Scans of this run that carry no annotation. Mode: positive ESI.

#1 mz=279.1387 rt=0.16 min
{"mass_to_charge": [218.860, 214.849, 212.853, 202.886, 196.877, 180.904, 164.931, 158.923, 124.939, 112.895, 96.925],
 "intensity": [6, 7, 62, 8, 35, 100, 38, 21, 5, 15, 5]}

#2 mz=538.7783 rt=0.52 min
{"mass_to_charge": [462.244, 461.741, 437.177, 340.164, 283.141, 252.136, 244.130, 226.120, 156.086, 155.082, 147.077, 129.103, 127.087, 70.065],
 "intensity": [13, 25, 8, 14, 13, 14, 38, 31, 12, 100, 13, 20, 92, 22]}

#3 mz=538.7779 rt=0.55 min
{"mass_to_charge": [462.243, 461.740, 413.215, 340.164, 283.141, 252.135, 244.131, 226.120, 156.085, 155.082, 147.077, 129.103, 127.087, 70.065],
 "intensity": [14, 24, 9, 14, 14, 14, 42, 35, 11, 100, 10, 20, 100, 21]}

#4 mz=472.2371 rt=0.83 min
{"mass_to_charge": [440.244, 439.241, 412.250, 411.247, 382.223, 380.169, 363.144, 335.147, 257.126, 254.163, 252.110, 195.114, 110.071, 70.065],
 "intensity": [25, 100, 9, 41, 9, 7, 8, 16, 15, 15, 11, 7, 38, 10]}

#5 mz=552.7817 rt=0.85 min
{"mass_to_charge": [506.750, 476.746, 476.246, 475.743, 427.718, 427.218, 252.135, 244.130, 226.121, 156.085, 155.082, 128.089, 127.087, 70.066],
 "intensity": [5, 7, 14, 27, 6, 13, 17, 16, 7, 8, 100, 10, 92, 15]}

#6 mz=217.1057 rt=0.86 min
{"mass_to_charge": [217.105, 215.085, 189.045, 172.038, 171.035, 157.086, 131.001, 115.033, 115.006, 112.991, 110.976, 110.072, 96.996, 84.961],
 "intensity": [100, 20, 13, 10, 9, 8, 26, 64, 8, 36, 8, 11, 8, 9]}

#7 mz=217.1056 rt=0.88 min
{"mass_to_charge": [217.105, 215.084, 197.076, 189.044, 173.047, 171.035, 149.016, 133.020, 131.003, 115.033, 115.008, 112.991, 101.059, 70.982],
 "intensity": [67, 29, 11, 27, 8, 18, 10, 10, 30, 84, 16, 100, 8, 9]}

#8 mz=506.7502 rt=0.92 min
{"mass_to_charge": [506.750, 498.740, 498.233, 484.746, 484.241, 476.225, 443.222, 442.723, 433.719, 385.191, 244.132, 155.083, 127.087, 70.065],
 "intensity": [100, 5, 9, 5, 13, 6, 12, 32, 5, 4, 6, 23, 37, 11]}

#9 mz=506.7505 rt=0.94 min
{"mass_to_charge": [506.750, 498.739, 498.234, 484.741, 484.242, 443.223, 442.719, 385.190, 371.190, 244.129, 155.082, 147.077, 127.087, 70.065],
 "intensity": [100, 8, 5, 5, 9, 17, 33, 6, 5, 6, 32, 5, 30, 10]}

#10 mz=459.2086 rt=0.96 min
{"mass_to_charge": [433.180, 431.199, 430.697, 405.188, 395.165, 353.145, 269.160, 266.112, 244.130, 155.082, 147.077, 128.090, 127.087, 70.065],
 "intensity": [6, 5, 7, 12, 6, 6, 5, 5, 19, 44, 10, 6, 100, 27]}

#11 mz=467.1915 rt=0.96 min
{"mass_to_charge": [467.193, 459.179, 458.676, 445.184, 444.680, 429.673, 418.722, 403.666, 403.162, 332.134, 288.118, 155.082, 127.087, 70.065],
 "intensity": [92, 36, 100, 39, 77, 37, 31, 44, 82, 51, 98, 32, 59, 44]}

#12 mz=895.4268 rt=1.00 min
{"mass_to_charge": [895.426, 878.406, 741.349, 653.306, 652.304, 635.281, 634.293, 565.272, 548.248, 380.194, 331.162, 244.130, 155.082, 127.087],
 "intensity": [100, 3, 6, 8, 22, 5, 6, 11, 4, 6, 5, 10, 7, 4]}

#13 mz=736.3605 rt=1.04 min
{"mass_to_charge": [736.360, 728.347, 727.851, 663.826, 663.327, 607.811, 599.798, 599.298, 585.300, 258.110, 257.125, 214.130, 197.104, 110.072],
 "intensity": [100, 11, 17, 13, 17, 9, 8, 9, 10, 10, 16, 12, 16, 19]}

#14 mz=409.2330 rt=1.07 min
{"mass_to_charge": [380.230, 312.179, 310.177, 283.177, 244.131, 213.125, 195.114, 186.123, 167.119, 147.077, 129.102, 126.056, 98.061, 70.065],
 "intensity": [45, 27, 17, 63, 100, 21, 24, 34, 23, 21, 40, 37, 45, 37]}

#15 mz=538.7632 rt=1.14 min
{"mass_to_charge": [437.180, 340.162, 323.169, 252.134, 245.131, 244.130, 227.103, 226.121, 155.083, 147.077, 130.049, 127.087, 126.056, 70.066],
 "intensity": [10, 12, 11, 19, 14, 100, 11, 23, 86, 47, 13, 63, 11, 23]}

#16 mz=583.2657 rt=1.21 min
{"mass_to_charge": [451.231, 380.192, 354.180, 252.136, 245.133, 244.130, 227.103, 226.120, 213.125, 155.082, 147.078, 130.052, 127.088, 70.067],
 "intensity": [5, 7, 5, 9, 15, 100, 6, 9, 5, 22, 25, 6, 29, 5]}

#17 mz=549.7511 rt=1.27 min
{"mass_to_charge": [547.220, 473.220, 472.712, 457.208, 424.186, 252.136, 244.130, 226.119, 156.085, 155.082, 147.077, 128.090, 127.087, 70.066],
 "intensity": [6, 11, 15, 5, 6, 7, 41, 6, 9, 96, 13, 11, 100, 19]}

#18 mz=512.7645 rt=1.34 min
{"mass_to_charge": [512.766, 504.262, 503.766, 484.253, 387.706, 387.199, 252.136, 244.129, 157.107, 156.084, 155.083, 147.075, 127.088, 70.066],
 "intensity": [27, 9, 16, 11, 9, 12, 21, 30, 9, 9, 100, 10, 100, 16]}

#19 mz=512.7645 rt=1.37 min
{"mass_to_charge": [512.766, 503.759, 495.244, 435.723, 252.135, 244.130, 195.113, 157.109, 156.085, 155.083, 147.078, 128.091, 127.087, 70.066],
 "intensity": [52, 11, 11, 14, 7, 17, 14, 9, 8, 86, 12, 19, 100, 22]}

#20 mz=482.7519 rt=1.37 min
{"mass_to_charge": [469.270, 468.269, 439.242, 372.189, 297.163, 226.119, 214.130, 197.104, 155.082, 147.078, 130.051, 127.087, 115.085, 70.066],
 "intensity": [32, 100, 35, 35, 32, 47, 37, 75, 35, 44, 79, 40, 40, 40]}

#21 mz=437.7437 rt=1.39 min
{"mass_to_charge": [381.233, 380.230, 283.177, 252.135, 244.130, 195.114, 186.125, 155.082, 147.077, 129.103, 127.087, 126.056, 98.060, 70.065],
 "intensity": [13, 49, 56, 13, 68, 13, 31, 78, 18, 47, 100, 20, 12, 32]}

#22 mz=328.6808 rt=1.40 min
{"mass_to_charge": [266.122, 263.137, 249.096, 248.121, 220.121, 155.091, 138.065, 129.103, 127.087, 120.081, 111.074, 110.072, 83.059, 70.065],
 "intensity": [9, 8, 17, 8, 8, 49, 8, 44, 11, 15, 10, 100, 12, 25]}

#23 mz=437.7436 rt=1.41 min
{"mass_to_charge": [381.233, 380.230, 283.177, 252.135, 244.130, 195.114, 186.125, 155.082, 147.077, 129.103, 127.087, 126.055, 98.061, 70.065],
 "intensity": [12, 50, 51, 10, 69, 12, 32, 81, 16, 42, 100, 22, 12, 32]}

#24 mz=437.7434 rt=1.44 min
{"mass_to_charge": [381.232, 380.230, 283.177, 252.135, 244.130, 195.114, 186.125, 155.082, 147.077, 129.103, 127.087, 126.055, 98.060, 70.066],
 "intensity": [11, 48, 53, 11, 67, 13, 34, 82, 21, 43, 100, 20, 12, 32]}

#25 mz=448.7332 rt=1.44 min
{"mass_to_charge": [421.226, 420.225, 402.210, 389.187, 388.199, 371.700, 343.177, 323.167, 244.131, 155.082, 147.078, 130.052, 127.087, 70.064],
 "intensity": [6, 8, 7, 10, 17, 7, 8, 7, 19, 59, 12, 6, 100, 14]}

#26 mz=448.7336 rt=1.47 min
{"mass_to_charge": [420.221, 402.213, 389.181, 388.199, 371.694, 343.173, 323.172, 291.144, 244.130, 226.119, 155.083, 147.077, 127.087, 70.065],
 "intensity": [19, 8, 15, 25, 6, 8, 11, 10, 13, 8, 78, 13, 100, 24]}

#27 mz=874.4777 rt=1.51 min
{"mass_to_charge": [874.476, 721.412, 720.410, 632.350, 631.360, 623.353, 574.329, 478.287, 477.284, 381.231, 380.227, 349.184, 252.134, 155.082],
 "intensity": [100, 5, 12, 4, 11, 7, 4, 4, 19, 4, 12, 10, 6, 10]}

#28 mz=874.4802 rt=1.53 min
{"mass_to_charge": [874.474, 817.458, 721.405, 720.405, 632.354, 631.351, 623.352, 478.287, 477.284, 380.229, 349.188, 253.135, 252.134, 155.081],
 "intensity": [100, 4, 7, 15, 8, 13, 6, 6, 16, 13, 10, 3, 10, 11]}

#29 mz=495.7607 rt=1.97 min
{"mass_to_charge": [454.239, 419.221, 418.724, 370.199, 340.158, 244.129, 226.119, 156.087, 155.081, 147.075, 128.092, 127.087, 115.085, 70.065],
 "intensity": [15, 10, 19, 25, 14, 43, 24, 13, 94, 10, 11, 100, 13, 28]}

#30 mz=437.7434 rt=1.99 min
{"mass_to_charge": [381.231, 380.228, 284.180, 283.178, 252.135, 244.130, 186.125, 167.117, 155.083, 147.078, 129.103, 127.088, 126.055, 70.066],
 "intensity": [11, 49, 10, 52, 14, 65, 26, 11, 85, 21, 38, 100, 17, 26]}

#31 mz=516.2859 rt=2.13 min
{"mass_to_charge": [516.281, 460.192, 334.196, 306.191, 283.176, 245.115, 244.131, 235.083, 207.087, 155.082, 147.077, 129.101, 127.087, 70.066],
 "intensity": [21, 11, 12, 10, 18, 54, 50, 24, 14, 69, 28, 12, 100, 29]}

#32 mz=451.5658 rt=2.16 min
{"mass_to_charge": [364.146, 363.142, 362.158, 335.148, 334.161, 265.131, 244.130, 226.123, 168.079, 167.118, 167.093, 140.082, 110.071, 70.065],
 "intensity": [21, 100, 36, 84, 22, 23, 46, 20, 19, 23, 21, 18, 58, 36]}

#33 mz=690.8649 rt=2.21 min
{"mass_to_charge": [690.865, 682.862, 682.352, 670.352, 662.370, 613.827, 605.348, 485.246, 369.222, 226.120, 175.119, 155.083, 128.093, 127.087],
 "intensity": [100, 7, 4, 2, 4, 4, 4, 2, 4, 2, 5, 15, 2, 17]}

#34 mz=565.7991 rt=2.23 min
{"mass_to_charge": [508.288, 473.763, 473.262, 424.736, 411.237, 376.209, 283.142, 266.115, 244.130, 226.120, 186.088, 168.078, 126.055, 70.066],
 "intensity": [62, 34, 60, 26, 36, 46, 62, 88, 100, 37, 24, 34, 26, 23]}

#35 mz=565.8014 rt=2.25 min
{"mass_to_charge": [508.288, 473.763, 473.261, 424.736, 411.236, 376.209, 283.141, 266.115, 244.130, 226.120, 168.077, 129.103, 126.056, 70.065],
 "intensity": [69, 30, 51, 30, 40, 46, 67, 94, 100, 43, 37, 26, 29, 28]}

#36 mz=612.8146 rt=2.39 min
{"mass_to_charge": [612.814, 584.806, 584.305, 535.778, 467.280, 466.278, 269.162, 254.162, 252.135, 226.119, 213.124, 155.082, 127.087, 70.065],
 "intensity": [76, 11, 15, 14, 13, 45, 11, 15, 12, 12, 35, 80, 100, 14]}

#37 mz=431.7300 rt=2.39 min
{"mass_to_charge": [358.172, 254.163, 244.130, 227.104, 226.119, 195.114, 194.128, 185.104, 167.118, 155.081, 127.087, 115.086, 110.071, 70.066],
 "intensity": [28, 45, 41, 21, 21, 32, 21, 23, 19, 57, 100, 16, 48, 59]}

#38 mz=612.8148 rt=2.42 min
{"mass_to_charge": [612.815, 606.645, 584.305, 535.781, 467.279, 466.278, 254.162, 226.119, 213.125, 156.085, 155.082, 127.087, 110.071, 70.065],
 "intensity": [61, 15, 13, 12, 12, 45, 18, 16, 36, 13, 85, 100, 11, 16]}

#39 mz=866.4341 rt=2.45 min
{"mass_to_charge": [866.435, 858.423, 857.920, 856.406, 789.394, 779.417, 761.359, 760.355, 759.352, 731.357, 582.298, 487.263, 155.082, 127.087],
 "intensity": [100, 3, 4, 3, 3, 3, 3, 10, 23, 6, 3, 3, 12, 10]}

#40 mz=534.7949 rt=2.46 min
{"mass_to_charge": [526.298, 477.282, 380.230, 283.177, 252.135, 244.130, 195.113, 167.118, 155.082, 129.102, 127.087, 126.055, 98.060, 70.065],
 "intensity": [16, 18, 49, 32, 23, 36, 25, 12, 100, 14, 72, 27, 12, 16]}

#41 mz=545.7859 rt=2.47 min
{"mass_to_charge": [545.785, 468.750, 420.223, 349.188, 252.135, 244.130, 195.113, 156.085, 155.082, 147.077, 128.090, 127.087, 126.055, 70.065],
 "intensity": [17, 13, 7, 7, 16, 24, 7, 9, 100, 9, 7, 97, 8, 17]}

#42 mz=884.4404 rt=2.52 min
{"mass_to_charge": [884.440, 876.426, 792.899, 792.397, 763.381, 762.880, 467.261, 380.230, 283.177, 245.134, 244.130, 185.093, 157.098, 147.077],
 "intensity": [71, 5, 5, 5, 7, 9, 10, 10, 8, 12, 100, 18, 23, 14]}

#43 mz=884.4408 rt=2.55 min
{"mass_to_charge": [884.440, 875.928, 792.900, 763.383, 762.880, 467.261, 380.230, 354.177, 283.177, 245.133, 244.130, 185.093, 157.098, 147.077],
 "intensity": [69, 5, 6, 7, 9, 10, 8, 5, 7, 14, 100, 18, 23, 15]}

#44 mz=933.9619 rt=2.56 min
{"mass_to_charge": [933.962, 857.926, 857.427, 856.923, 812.902, 812.403, 747.388, 331.162, 252.135, 245.133, 244.130, 155.082, 147.077, 127.087],
 "intensity": [100, 5, 10, 12, 5, 8, 4, 14, 8, 6, 48, 40, 6, 30]}

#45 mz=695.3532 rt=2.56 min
{"mass_to_charge": [693.812, 693.306, 624.355, 623.348, 508.236, 477.281, 380.229, 283.176, 244.130, 195.114, 155.082, 127.087, 126.055, 70.065],
 "intensity": [20, 25, 24, 64, 22, 30, 62, 31, 100, 30, 86, 98, 22, 22]}

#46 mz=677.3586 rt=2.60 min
{"mass_to_charge": [508.286, 487.264, 390.211, 283.140, 252.135, 244.130, 226.120, 195.113, 155.082, 129.103, 127.087, 126.055, 110.071, 70.065],
 "intensity": [10, 19, 16, 12, 20, 22, 22, 16, 100, 12, 83, 20, 12, 21]}

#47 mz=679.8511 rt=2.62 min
{"mass_to_charge": [508.289, 487.264, 390.210, 252.135, 244.129, 226.119, 195.113, 167.119, 155.082, 129.103, 127.087, 126.055, 110.072, 70.065],
 "intensity": [10, 16, 12, 22, 24, 20, 18, 10, 100, 14, 77, 22, 12, 22]}

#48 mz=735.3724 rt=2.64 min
{"mass_to_charge": [735.370, 727.378, 727.043, 662.678, 605.277, 577.284, 466.277, 226.120, 213.124, 155.082, 127.087, 126.055, 110.071, 70.065],
 "intensity": [53, 24, 17, 16, 31, 18, 34, 19, 25, 68, 100, 20, 33, 22]}

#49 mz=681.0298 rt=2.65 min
{"mass_to_charge": [629.672, 629.336, 380.229, 349.187, 283.177, 252.135, 244.130, 195.113, 167.118, 155.082, 127.087, 126.055, 98.060, 70.065],
 "intensity": [15, 13, 20, 13, 14, 26, 12, 21, 11, 100, 69, 27, 13, 17]}

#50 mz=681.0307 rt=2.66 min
{"mass_to_charge": [629.336, 380.229, 349.188, 283.177, 252.135, 244.131, 195.114, 167.118, 155.082, 129.102, 127.087, 126.055, 98.061, 70.065],
 "intensity": [12, 22, 12, 15, 28, 11, 23, 14, 100, 11, 72, 31, 15, 18]}

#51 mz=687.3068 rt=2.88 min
{"mass_to_charge": [440.225, 411.156, 279.103, 278.161, 277.159, 251.106, 250.168, 249.163, 248.091, 231.065, 137.081, 136.078, 133.063, 86.098],
 "intensity": [6, 18, 21, 9, 38, 15, 11, 70, 23, 9, 11, 100, 16, 8]}

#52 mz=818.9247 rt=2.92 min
{"mass_to_charge": [627.336, 627.002, 626.668, 354.182, 297.161, 290.139, 252.138, 244.131, 226.123, 204.108, 203.106, 155.083, 127.089, 70.066],
 "intensity": [28, 49, 39, 23, 24, 17, 13, 18, 55, 13, 100, 30, 28, 22]}

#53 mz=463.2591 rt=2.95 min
{"mass_to_charge": [463.257, 455.247, 454.748, 272.179, 239.106, 225.174, 197.105, 193.100, 183.151, 137.080, 136.078, 120.083, 112.088, 70.066],
 "intensity": [63, 13, 15, 11, 13, 27, 16, 18, 13, 14, 100, 52, 16, 12]}

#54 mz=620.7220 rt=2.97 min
{"mass_to_charge": [558.022, 541.013, 540.011, 477.995, 475.999, 457.990, 455.993, 415.975, 413.982, 393.974, 351.964, 331.958, 226.121, 86.098],
 "intensity": [29, 13, 100, 42, 20, 7, 17, 15, 15, 28, 10, 16, 7, 10]}

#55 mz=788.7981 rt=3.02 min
{"mass_to_charge": [788.796, 740.310, 739.809, 671.231, 662.321, 661.319, 549.236, 548.235, 543.172, 433.208, 304.164, 230.080, 175.121, 173.058],
 "intensity": [31, 26, 33, 18, 17, 55, 28, 100, 20, 44, 39, 21, 31, 28]}

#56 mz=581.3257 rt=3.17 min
{"mass_to_charge": [529.316, 358.217, 327.216, 310.192, 309.691, 280.139, 279.136, 261.165, 247.167, 214.132, 213.140, 197.105, 195.114, 70.065],
 "intensity": [8, 13, 34, 16, 33, 18, 100, 40, 15, 18, 10, 11, 8, 18]}

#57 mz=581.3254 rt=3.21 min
{"mass_to_charge": [529.313, 358.218, 327.216, 310.193, 309.691, 280.139, 279.135, 261.165, 247.168, 214.132, 213.139, 197.105, 195.114, 70.066],
 "intensity": [8, 12, 30, 17, 37, 20, 100, 37, 11, 14, 9, 12, 11, 16]}

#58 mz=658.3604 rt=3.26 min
{"mass_to_charge": [544.276, 481.287, 435.755, 435.254, 387.229, 386.728, 368.204, 338.703, 338.201, 330.186, 324.203, 280.138, 279.135, 70.066],
 "intensity": [14, 12, 11, 21, 21, 39, 15, 17, 37, 12, 14, 16, 100, 12]}

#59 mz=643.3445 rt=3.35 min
{"mass_to_charge": [643.346, 481.284, 480.282, 415.198, 384.231, 383.229, 286.177, 261.125, 234.132, 233.129, 229.155, 155.082, 136.076, 70.066],
 "intensity": [57, 31, 100, 11, 11, 48, 21, 42, 10, 55, 34, 14, 50, 11]}

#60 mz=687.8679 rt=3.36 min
{"mass_to_charge": [687.867, 631.829, 631.324, 618.309, 496.755, 481.282, 480.283, 434.234, 383.230, 358.188, 268.141, 252.135, 229.155, 70.065],
 "intensity": [100, 5, 6, 5, 6, 5, 16, 4, 6, 3, 5, 3, 13, 5]}

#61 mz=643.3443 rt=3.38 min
{"mass_to_charge": [643.344, 481.285, 480.281, 415.199, 384.231, 383.230, 286.179, 261.124, 252.135, 233.129, 229.156, 155.082, 136.076, 70.066],
 "intensity": [69, 36, 100, 15, 9, 54, 17, 48, 10, 62, 43, 15, 47, 12]}

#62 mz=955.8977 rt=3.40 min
{"mass_to_charge": [769.333, 670.269, 589.319, 555.240, 502.287, 426.199, 397.246, 381.176, 284.160, 266.152, 254.114, 219.134, 185.092, 167.081],
 "intensity": [39, 45, 22, 44, 68, 44, 23, 17, 50, 30, 40, 100, 24, 19]}

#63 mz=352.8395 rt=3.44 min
{"mass_to_charge": [310.157, 242.125, 225.097, 207.089, 197.104, 191.095, 179.095, 177.055, 152.081, 120.081, 112.087, 111.075, 110.072, 70.064],
 "intensity": [9, 8, 24, 8, 26, 7, 9, 12, 7, 46, 11, 11, 100, 15]}

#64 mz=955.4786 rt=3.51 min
{"mass_to_charge": [857.416, 633.305, 632.304, 614.292, 565.298, 389.182, 355.163, 354.178, 278.150, 245.134, 244.130, 227.105, 226.119, 147.077],
 "intensity": [9, 6, 12, 9, 8, 26, 17, 7, 6, 14, 100, 7, 12, 11]}

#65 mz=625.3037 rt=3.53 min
{"mass_to_charge": [623.031, 622.028, 558.016, 540.006, 477.989, 475.992, 336.155, 327.215, 280.138, 279.134, 155.082, 136.076, 127.087, 70.065],
 "intensity": [28, 100, 4, 14, 5, 5, 11, 5, 7, 41, 16, 16, 12, 7]}

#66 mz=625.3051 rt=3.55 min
{"mass_to_charge": [623.031, 622.028, 558.016, 541.009, 540.005, 477.991, 475.993, 455.991, 393.972, 331.953, 279.134],
 "intensity": [25, 100, 4, 3, 12, 6, 4, 2, 4, 2, 3]}

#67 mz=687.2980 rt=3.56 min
{"mass_to_charge": [401.241, 373.248, 303.175, 302.171, 287.180, 286.177, 285.164, 284.163, 226.119, 211.144, 183.148, 171.077, 136.076, 120.081],
 "intensity": [19, 8, 10, 38, 17, 100, 9, 46, 11, 19, 12, 9, 13, 15]}

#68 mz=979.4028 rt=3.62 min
{"mass_to_charge": [869.335, 582.252, 501.311, 500.307, 453.212, 411.261, 339.168, 298.177, 280.167, 254.113, 203.140, 185.093, 167.083, 86.097],
 "intensity": [38, 55, 32, 89, 34, 32, 41, 50, 63, 42, 92, 39, 59, 100]}

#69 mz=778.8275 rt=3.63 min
{"mass_to_charge": [662.315, 661.315, 548.231, 492.173, 464.178, 447.152, 433.204, 345.105, 304.162, 235.109, 230.078, 175.119, 173.056, 120.081],
 "intensity": [19, 55, 70, 23, 21, 20, 44, 100, 43, 21, 63, 37, 56, 57]}

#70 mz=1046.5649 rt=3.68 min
{"mass_to_charge": [1046.565, 877.462, 876.461, 731.398, 730.395, 729.393, 633.342, 632.340, 609.339, 536.291, 535.287, 512.288, 438.236, 415.234],
 "intensity": [82, 7, 14, 9, 43, 100, 15, 41, 11, 16, 53, 10, 25, 5]}

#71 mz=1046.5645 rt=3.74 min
{"mass_to_charge": [1046.564, 877.462, 876.460, 731.396, 730.395, 729.392, 633.342, 632.339, 609.339, 536.290, 535.287, 512.287, 439.238, 438.235],
 "intensity": [76, 7, 13, 10, 42, 100, 16, 43, 11, 17, 57, 11, 6, 25]}

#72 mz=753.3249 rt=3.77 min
{"mass_to_charge": [749.709, 575.258, 570.279, 411.147, 279.132, 279.099, 251.105, 248.089, 231.063, 230.080, 213.052, 137.080, 136.076, 133.061],
 "intensity": [8, 15, 14, 9, 6, 13, 7, 25, 20, 7, 8, 10, 100, 19]}

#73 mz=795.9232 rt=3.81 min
{"mass_to_charge": [725.370, 699.245, 586.303, 585.301, 474.245, 455.179, 323.171, 264.143, 263.139, 230.158, 229.155, 226.119, 212.140, 70.065],
 "intensity": [9, 7, 23, 59, 14, 7, 30, 17, 100, 7, 45, 9, 11, 10]}

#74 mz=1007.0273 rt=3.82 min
{"mass_to_charge": [1007.027, 878.429, 875.965, 875.462, 861.466, 714.385, 586.307, 585.303, 578.314, 323.172, 268.140, 263.140, 244.130, 226.120],
 "intensity": [100, 1, 1, 1, 1, 1, 3, 7, 1, 3, 1, 4, 2, 2]}

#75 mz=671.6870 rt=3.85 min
{"mass_to_charge": [665.364, 664.863, 585.305, 574.295, 573.789, 323.173, 295.176, 264.142, 263.140, 252.135, 226.120, 212.140, 136.077, 70.065],
 "intensity": [19, 18, 9, 15, 22, 22, 8, 15, 100, 7, 12, 13, 11, 20]}

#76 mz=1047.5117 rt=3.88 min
{"mass_to_charge": [857.412, 632.302, 615.289, 614.292, 389.182, 355.162, 278.149, 261.123, 245.132, 244.130, 233.128, 227.103, 226.120, 147.077],
 "intensity": [5, 6, 4, 10, 20, 11, 5, 5, 13, 100, 5, 5, 10, 14]}

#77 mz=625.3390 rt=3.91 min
{"mass_to_charge": [623.030, 622.027, 558.017, 540.005, 477.988, 438.234, 386.726, 338.702, 338.199, 233.130, 226.118, 195.113, 120.081, 116.072],
 "intensity": [29, 100, 4, 13, 5, 4, 4, 3, 5, 4, 3, 4, 7, 4]}

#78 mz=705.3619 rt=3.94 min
{"mass_to_charge": [705.360, 501.207, 426.200, 399.261, 372.168, 268.168, 235.120, 225.098, 208.072, 197.104, 166.060, 155.081, 136.076, 110.071],
 "intensity": [34, 27, 19, 51, 35, 23, 32, 100, 18, 26, 19, 36, 21, 36]}

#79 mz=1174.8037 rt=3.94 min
{"mass_to_charge": [1173.133, 1172.633, 1172.128, 1043.952, 1043.457, 808.383, 729.391, 699.245, 548.228, 535.290, 455.177, 433.204, 310.212, 211.145],
 "intensity": [60, 56, 39, 46, 45, 33, 65, 33, 100, 39, 37, 36, 45, 36]}

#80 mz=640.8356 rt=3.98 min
{"mass_to_charge": [585.303, 533.307, 505.313, 462.270, 436.257, 323.172, 264.142, 263.139, 252.134, 233.128, 226.119, 212.140, 136.076, 70.065],
 "intensity": [12, 18, 12, 9, 9, 21, 16, 100, 9, 8, 9, 12, 11, 17]}

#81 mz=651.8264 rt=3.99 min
{"mass_to_charge": [651.829, 607.281, 571.296, 570.798, 570.294, 522.267, 521.764, 264.142, 263.139, 261.123, 233.128, 155.084, 136.076, 70.066],
 "intensity": [15, 20, 12, 39, 55, 13, 12, 24, 80, 29, 56, 8, 100, 26]}

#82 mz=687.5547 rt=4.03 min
{"mass_to_charge": [652.320, 279.135, 279.099, 251.101, 248.089, 231.131, 231.062, 137.078, 136.076, 133.060, 120.079, 119.051, 110.072, 91.053],
 "intensity": [7, 15, 10, 10, 13, 7, 10, 13, 100, 20, 8, 10, 13, 9]}

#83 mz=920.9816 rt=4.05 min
{"mass_to_charge": [875.963, 875.456, 615.831, 615.327, 614.825, 566.800, 566.299, 518.276, 517.774, 469.246, 279.135, 195.113, 136.076, 126.056],
 "intensity": [13, 23, 19, 72, 100, 17, 28, 22, 37, 24, 20, 23, 25, 15]}

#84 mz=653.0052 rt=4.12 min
{"mass_to_charge": [570.290, 474.241, 473.239, 389.220, 376.186, 323.171, 292.164, 279.134, 195.113, 181.116, 169.099, 136.076, 120.080, 70.064],
 "intensity": [54, 27, 73, 75, 87, 31, 42, 100, 66, 29, 38, 75, 83, 28]}

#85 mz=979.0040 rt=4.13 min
{"mass_to_charge": [862.454, 861.446, 668.347, 667.344, 597.309, 596.808, 570.291, 548.286, 474.242, 473.240, 411.152, 376.187, 248.087, 136.076],
 "intensity": [47, 88, 32, 79, 26, 50, 71, 24, 34, 100, 33, 86, 42, 51]}

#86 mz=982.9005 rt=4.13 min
{"mass_to_charge": [862.449, 861.448, 668.348, 667.342, 597.310, 570.290, 474.243, 473.238, 411.149, 376.186, 248.088, 231.061, 136.076, 133.061],
 "intensity": [73, 57, 40, 68, 33, 57, 39, 88, 57, 76, 89, 35, 100, 41]}

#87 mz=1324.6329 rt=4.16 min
{"mass_to_charge": [1143.069, 1142.566, 1142.059, 1075.486, 1074.483, 778.890, 778.385, 728.357, 565.295, 389.181, 355.162, 267.134, 226.119, 136.077],
 "intensity": [39, 51, 44, 36, 69, 57, 57, 49, 38, 64, 100, 63, 60, 40]}

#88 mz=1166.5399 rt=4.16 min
{"mass_to_charge": [1083.496, 1082.489, 1074.481, 886.373, 728.358, 614.292, 565.299, 389.182, 355.163, 267.135, 265.119, 226.120, 183.150, 136.076],
 "intensity": [51, 82, 33, 38, 42, 53, 32, 100, 66, 75, 32, 75, 32, 74]}

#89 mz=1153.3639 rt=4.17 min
{"mass_to_charge": [1080.585, 1080.084, 1079.583, 983.033, 982.532, 885.979, 850.446, 836.441, 835.440, 818.100, 641.333, 544.281, 280.140, 279.137],
 "intensity": [10, 14, 12, 8, 7, 6, 6, 5, 12, 6, 6, 9, 15, 100]}

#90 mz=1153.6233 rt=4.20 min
{"mass_to_charge": [1080.591, 1080.091, 1079.590, 983.036, 982.537, 885.985, 875.475, 835.445, 818.103, 662.374, 641.338, 544.284, 280.141, 279.138],
 "intensity": [9, 15, 12, 9, 6, 6, 6, 10, 6, 7, 6, 9, 15, 100]}

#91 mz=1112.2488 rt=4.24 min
{"mass_to_charge": [1112.249, 862.467, 861.458, 838.686, 838.429, 818.108, 714.386, 667.349, 570.301, 474.252, 473.244, 377.194, 376.191, 279.139],
 "intensity": [100, 2, 7, 3, 4, 3, 3, 6, 6, 4, 11, 3, 10, 3]}

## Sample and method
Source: Homo sapiens
Acquired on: maXis
This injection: time: time point 5; extract: methanol; method: Vials; material: saliva
Title: SEED - Saliva Metabolomics
MassIVE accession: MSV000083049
